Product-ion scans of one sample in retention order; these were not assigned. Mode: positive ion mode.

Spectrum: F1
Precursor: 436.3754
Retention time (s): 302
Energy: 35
391.9280:0.020
390.9853:1.000
149.1136:0.029

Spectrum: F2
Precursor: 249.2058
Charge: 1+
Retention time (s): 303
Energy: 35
231.0320:0.045
175.1092:0.057
173.0320:1.000
117.1069:0.128
115.0164:0.285
101.0670:0.054

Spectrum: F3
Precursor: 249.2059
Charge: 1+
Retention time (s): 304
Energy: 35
231.0540:0.036
175.1438:0.052
174.1953:0.045
173.0509:1.000
117.0964:0.109
115.0239:0.279
101.0700:0.062

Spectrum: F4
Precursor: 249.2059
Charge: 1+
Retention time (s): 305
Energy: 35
231.0160:0.049
175.1749:0.059
174.0628:0.039
173.0581:1.000
114.9892:0.338
101.1321:0.061

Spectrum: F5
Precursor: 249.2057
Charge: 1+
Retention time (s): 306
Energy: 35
231.0772:0.056
174.9916:0.047
174.0711:0.053
173.0439:1.000
117.0573:0.117
115.0348:0.350
101.1334:0.045

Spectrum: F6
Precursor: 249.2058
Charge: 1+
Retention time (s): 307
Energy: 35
230.9094:0.055
175.0300:0.071
174.0365:0.035
173.0242:1.000
117.1003:0.110
114.9968:0.308
101.0894:0.054

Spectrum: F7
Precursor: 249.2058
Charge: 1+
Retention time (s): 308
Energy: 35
231.1080:0.055
175.1396:0.064
173.0387:1.000
117.0949:0.119
115.0225:0.294
101.1358:0.050

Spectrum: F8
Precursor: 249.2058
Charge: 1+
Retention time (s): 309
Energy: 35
231.1024:0.058
175.0432:0.052
174.0512:0.039
173.0395:1.000
117.0984:0.150
116.1169:0.020
114.9866:0.341

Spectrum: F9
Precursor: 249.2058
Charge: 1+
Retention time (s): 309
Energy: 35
230.9729:0.042
174.9979:0.065
174.0234:0.044
172.9956:1.000
117.0974:0.096
114.9894:0.330
101.1195:0.053

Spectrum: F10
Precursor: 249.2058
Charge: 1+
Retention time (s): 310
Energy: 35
230.8906:0.056
175.1195:0.045
173.0074:1.000
115.0665:0.281
101.1357:0.051

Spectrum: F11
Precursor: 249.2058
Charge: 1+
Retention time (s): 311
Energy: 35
231.2020:0.052
175.0312:0.060
174.0420:0.049
173.0017:1.000
133.0478:0.021
101.0540:0.058

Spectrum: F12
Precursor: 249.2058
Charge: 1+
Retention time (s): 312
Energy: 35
231.0843:0.046
175.0271:0.058
174.0342:0.044
172.9745:1.000
117.1442:0.107
115.1576:0.251

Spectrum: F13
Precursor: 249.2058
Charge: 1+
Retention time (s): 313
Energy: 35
231.0464:0.033
175.0546:0.043
174.1750:0.053
173.0392:1.000
116.9592:0.119
101.1261:0.047

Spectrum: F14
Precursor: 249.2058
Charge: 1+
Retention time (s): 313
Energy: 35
231.0100:0.055
175.1218:0.048
173.0174:1.000
115.0376:0.311
101.0882:0.055

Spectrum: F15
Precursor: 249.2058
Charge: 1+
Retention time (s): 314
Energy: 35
231.0995:0.054
191.0547:0.020
175.0377:0.058
174.1580:0.064
173.0474:1.000
117.1211:0.109
115.0352:0.325
101.0078:0.051

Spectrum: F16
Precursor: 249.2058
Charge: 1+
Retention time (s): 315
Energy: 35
230.9288:0.059
175.1545:0.074
174.1783:0.059
172.9729:1.000
117.0950:0.111
115.0449:0.394
101.0753:0.068

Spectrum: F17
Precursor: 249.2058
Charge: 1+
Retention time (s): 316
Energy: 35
231.0951:0.055
175.0270:0.059
174.1126:0.049
173.0147:1.000
117.0805:0.125
114.9994:0.329
101.0606:0.049

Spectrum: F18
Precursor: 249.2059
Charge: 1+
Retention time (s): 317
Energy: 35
231.1019:0.057
175.1209:0.050
174.2001:0.054
173.0569:1.000
114.9917:0.314

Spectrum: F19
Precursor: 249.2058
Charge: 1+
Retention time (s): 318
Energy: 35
230.7764:0.032
175.0770:0.053
173.0481:1.000
117.0743:0.108
114.9938:0.359
101.0785:0.056

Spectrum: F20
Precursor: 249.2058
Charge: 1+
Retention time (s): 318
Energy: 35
231.1241:0.039
175.1012:0.069
174.0540:0.036
172.9912:1.000
115.0042:0.326
101.0714:0.059

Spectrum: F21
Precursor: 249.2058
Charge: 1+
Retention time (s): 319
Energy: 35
230.9134:0.045
175.1383:0.071
173.0476:1.000
117.1105:0.119
115.0271:0.325
101.0001:0.071

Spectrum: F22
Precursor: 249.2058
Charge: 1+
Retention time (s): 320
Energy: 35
230.8494:0.050
175.0495:0.063
174.1110:0.032
173.0541:1.000
115.0522:0.330

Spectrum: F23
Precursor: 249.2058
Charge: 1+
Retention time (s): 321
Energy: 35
231.0674:0.043
174.9986:0.059
174.1369:0.040
173.0121:1.000
117.0169:0.121
101.0849:0.065

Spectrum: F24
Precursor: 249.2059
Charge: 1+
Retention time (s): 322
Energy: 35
231.1664:0.053
175.0925:0.062
174.1614:0.044
173.0273:1.000
115.0237:0.344
101.1080:0.056

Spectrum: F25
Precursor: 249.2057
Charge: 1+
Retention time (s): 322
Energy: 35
231.1924:0.053
175.0556:0.054
173.0435:1.000
117.0497:0.117
115.0995:0.316
101.0599:0.053

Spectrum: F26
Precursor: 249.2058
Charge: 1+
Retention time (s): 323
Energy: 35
230.9858:0.062
174.9696:0.053
173.9844:0.041
173.0196:1.000
117.0310:0.121
115.0120:0.306
101.0325:0.050

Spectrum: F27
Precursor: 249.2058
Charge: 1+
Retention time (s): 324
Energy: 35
231.0768:0.055
175.1745:0.052
173.0078:1.000
117.1487:0.127
115.0719:0.334

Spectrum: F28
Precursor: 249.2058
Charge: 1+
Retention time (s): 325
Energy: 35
230.9191:0.048
175.1250:0.037
174.2216:0.046
173.0176:1.000
117.0261:0.114
115.0060:0.312

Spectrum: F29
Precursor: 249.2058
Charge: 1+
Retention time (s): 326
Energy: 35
231.0681:0.046
175.0168:0.049
174.1743:0.043
173.0399:1.000
115.0722:0.274
101.0321:0.058

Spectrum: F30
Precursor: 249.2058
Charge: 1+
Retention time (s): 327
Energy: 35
230.9856:0.061
175.0371:0.058
174.0638:0.053
172.9882:1.000
117.0794:0.122
115.0023:0.300
101.0953:0.066

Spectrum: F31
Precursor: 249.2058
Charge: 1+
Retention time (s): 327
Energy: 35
231.2801:0.037
174.9655:0.067
174.0855:0.044
173.0378:1.000
114.9647:0.312
101.0622:0.068

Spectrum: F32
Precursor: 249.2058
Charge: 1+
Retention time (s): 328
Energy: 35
230.8415:0.058
175.0186:0.058
174.0458:0.045
173.0189:1.000
117.1458:0.111
114.9799:0.339
101.0861:0.059

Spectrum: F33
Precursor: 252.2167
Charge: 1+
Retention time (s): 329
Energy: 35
208.1835:0.109
207.1260:1.000
175.0885:0.023

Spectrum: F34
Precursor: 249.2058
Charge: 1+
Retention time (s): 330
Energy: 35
231.0111:0.037
175.0497:0.055
174.1301:0.045
173.0434:1.000
117.1515:0.097
115.0920:0.291

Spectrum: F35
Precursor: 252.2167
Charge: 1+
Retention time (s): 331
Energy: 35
235.0989:0.025
208.2549:0.073
207.1466:1.000

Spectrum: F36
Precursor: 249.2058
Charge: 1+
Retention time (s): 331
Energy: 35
231.1249:0.058
175.0731:0.056
173.0253:1.000
116.9472:0.111
101.1225:0.050

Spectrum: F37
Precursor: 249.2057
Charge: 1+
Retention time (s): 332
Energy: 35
231.0412:0.057
175.0720:0.056
173.0514:1.000
117.0666:0.120
115.0902:0.316
100.9652:0.053

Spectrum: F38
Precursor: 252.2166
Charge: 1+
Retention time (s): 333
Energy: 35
208.1352:0.070
207.0868:1.000
174.9471:0.022

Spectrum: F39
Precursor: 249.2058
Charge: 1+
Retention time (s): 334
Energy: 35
231.1298:0.058
175.0299:0.063
174.0713:0.037
173.0061:1.000
117.0822:0.120
114.9896:0.345

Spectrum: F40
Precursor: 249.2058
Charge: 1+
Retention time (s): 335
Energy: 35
230.9887:0.057
175.0985:0.067
174.1182:0.052
173.0551:1.000
117.1503:0.118
115.0142:0.327
101.1049:0.061

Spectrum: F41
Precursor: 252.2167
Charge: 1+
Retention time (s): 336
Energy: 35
208.0945:0.088
207.0877:1.000

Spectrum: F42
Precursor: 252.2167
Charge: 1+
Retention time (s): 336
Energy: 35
208.1805:0.073
207.0995:1.000
174.9951:0.028

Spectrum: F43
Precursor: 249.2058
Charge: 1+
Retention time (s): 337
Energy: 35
231.0219:0.061
175.0378:0.057
174.1309:0.062
173.0240:1.000
117.1389:0.131
114.9884:0.318
101.1056:0.067

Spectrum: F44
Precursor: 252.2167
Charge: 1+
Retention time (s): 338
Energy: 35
234.9958:0.025
208.0962:0.084
207.0687:1.000

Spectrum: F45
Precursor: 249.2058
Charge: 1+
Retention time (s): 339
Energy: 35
231.0292:0.040
175.0484:0.051
172.9935:1.000
117.1399:0.100
114.9814:0.291
101.0882:0.064

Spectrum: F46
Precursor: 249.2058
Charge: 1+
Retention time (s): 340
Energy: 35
231.0569:0.059
175.1627:0.073
173.0285:1.000
117.1538:0.094
114.9906:0.324

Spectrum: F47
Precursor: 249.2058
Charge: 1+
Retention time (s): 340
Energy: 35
230.9827:0.040
175.0873:0.050
174.2258:0.053
173.0004:1.000
117.1084:0.108
115.0015:0.306
101.0257:0.051

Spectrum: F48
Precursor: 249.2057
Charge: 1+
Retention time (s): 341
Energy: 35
231.1933:0.064
175.0275:0.064
174.0204:0.043
172.9951:1.000
117.1088:0.120
114.9857:0.302
101.1347:0.057

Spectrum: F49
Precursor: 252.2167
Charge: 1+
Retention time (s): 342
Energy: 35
208.2309:0.081
207.1118:1.000
175.1445:0.030

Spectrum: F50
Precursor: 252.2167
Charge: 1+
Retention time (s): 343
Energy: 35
208.2040:0.078
207.1287:1.000

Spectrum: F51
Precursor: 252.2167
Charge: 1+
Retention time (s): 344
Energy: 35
208.0535:0.101
207.1129:1.000

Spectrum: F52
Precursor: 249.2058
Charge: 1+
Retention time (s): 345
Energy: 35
231.0882:0.070
174.9954:0.072
174.0247:0.045
173.0238:1.000
117.1070:0.111
115.0178:0.335
101.0580:0.056

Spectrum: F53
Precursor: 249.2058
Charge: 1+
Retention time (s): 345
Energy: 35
231.2856:0.028
175.1487:0.059
174.2274:0.040
173.0221:1.000
117.1214:0.105
114.9940:0.344
101.0833:0.063

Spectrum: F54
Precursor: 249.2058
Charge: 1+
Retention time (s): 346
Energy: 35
230.9281:0.056
175.0297:0.069
174.1534:0.044
172.9982:1.000
114.9799:0.324
101.1344:0.064

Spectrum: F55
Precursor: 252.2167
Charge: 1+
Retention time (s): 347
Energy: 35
208.2106:0.088
207.0919:1.000

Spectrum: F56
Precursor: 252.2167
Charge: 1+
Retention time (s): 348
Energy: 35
208.1331:0.096
207.0938:1.000
175.1055:0.024

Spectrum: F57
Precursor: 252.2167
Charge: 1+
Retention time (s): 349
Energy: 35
208.1672:0.089
207.1045:1.000
175.0946:0.026

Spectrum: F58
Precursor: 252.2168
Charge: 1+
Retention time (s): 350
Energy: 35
208.1178:0.103
207.1162:1.000

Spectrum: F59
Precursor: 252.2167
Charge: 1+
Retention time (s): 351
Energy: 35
208.1683:0.084
207.0879:1.000

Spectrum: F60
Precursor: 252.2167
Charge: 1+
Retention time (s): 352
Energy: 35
208.1981:0.093
207.0897:1.000
197.1583:0.022
174.9442:0.028

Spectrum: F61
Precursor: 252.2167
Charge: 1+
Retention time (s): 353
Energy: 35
208.1013:0.091
207.0906:1.000
175.1727:0.027

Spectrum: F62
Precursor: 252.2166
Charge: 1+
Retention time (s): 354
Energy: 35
208.0919:0.081
207.1248:1.000
175.1687:0.020

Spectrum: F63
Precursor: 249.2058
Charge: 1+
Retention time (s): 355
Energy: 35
231.1195:0.046
175.1450:0.054
174.1418:0.046
173.0324:1.000
115.0190:0.306
100.9790:0.056

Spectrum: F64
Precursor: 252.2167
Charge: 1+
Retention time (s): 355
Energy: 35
208.1206:0.074
207.0884:1.000
175.1609:0.022

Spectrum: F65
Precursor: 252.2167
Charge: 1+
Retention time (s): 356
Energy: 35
208.2174:0.112
207.1038:1.000

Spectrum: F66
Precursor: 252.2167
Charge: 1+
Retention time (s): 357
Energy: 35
208.1653:0.086
207.0976:1.000

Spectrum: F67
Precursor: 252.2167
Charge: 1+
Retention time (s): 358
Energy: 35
208.1222:0.073
207.0974:1.000

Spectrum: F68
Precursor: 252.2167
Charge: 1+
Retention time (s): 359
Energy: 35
208.1542:0.089
207.1084:1.000

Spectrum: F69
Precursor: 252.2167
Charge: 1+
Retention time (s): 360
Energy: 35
208.1692:0.099
207.1241:1.000

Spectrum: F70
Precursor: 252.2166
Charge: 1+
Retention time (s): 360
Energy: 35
208.0747:0.101
207.0909:1.000

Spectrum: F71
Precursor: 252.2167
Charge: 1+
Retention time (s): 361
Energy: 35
208.1364:0.076
207.0831:1.000
175.1311:0.021

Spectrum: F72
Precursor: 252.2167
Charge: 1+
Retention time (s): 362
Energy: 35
208.1753:0.087
207.1656:1.000

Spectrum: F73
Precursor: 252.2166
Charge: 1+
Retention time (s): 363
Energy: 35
208.1575:0.076
207.0958:1.000

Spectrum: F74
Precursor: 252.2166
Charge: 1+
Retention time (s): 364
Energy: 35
208.0851:0.093
207.1075:1.000

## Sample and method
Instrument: LTQ-FT (Thermo Fisher Scientific)
This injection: blank injection
Project: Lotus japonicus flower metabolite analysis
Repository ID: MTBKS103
